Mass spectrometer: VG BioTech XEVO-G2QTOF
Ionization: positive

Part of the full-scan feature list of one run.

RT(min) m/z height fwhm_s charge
10.27 128.108 1.9e2 4 -
10.27 355.101 1.2e2 2 -
10.27 611.172 1.1e2 1 -
10.27 283.264 6.7e2 6 -
10.27 255.232 2.3e2 3 -
10.27 267.271 1.1e2 2 -
10.28 130.047 2.6e2 2 -
10.28 141.983 2.0e2 2 -
10.28 101.071 1.6e2 5 -
10.28 195.992 1.3e2 4 -
10.28 223.984 2.4e2 3 -
10.28 182.966 1.2e2 2 -
10.29 169.085 1.7e2 3 -
10.29 188.961 1.2e2 2 -
10.30 140.996 2.6e2 2 -
10.30 284.913 2.0e2 3 -
10.30 110.022 1.7e2 1 -
10.30 268.079 1.5e2 3 -
10.30 112.519 3.4e2 2 -
10.30 160.984 1.6e2 2 -
10.30 156.991 1.6e2 7 -
10.30 281.244 1.4e2 3 -
10.31 163.039 2.8e2 1 -
10.31 381.074 1.9e2 2 -
10.31 147.930 1.9e2 2 -
10.31 220.539 1.1e2 3 -
10.31 595.166 1.3e2 2 -
10.31 149.020 1.2e2 7 -
10.32 94.045 2.8e2 2 -
10.32 188.957 1.5e2 5 -
10.32 90.509 4.0e2 2 -
10.32 297.238 1.4e2 2 -
10.33 283.260 4.2e2 4 -
10.33 182.961 2.4e2 4 -
10.34 224.164 3.8e2 9 -
10.34 113.016 3.7e2 4 -
10.34 158.982 1.6e2 4 -
10.34 165.981 1.1e2 6 -
10.34 186.979 2.5e2 3 -
10.34 281.249 1.9e2 2 -
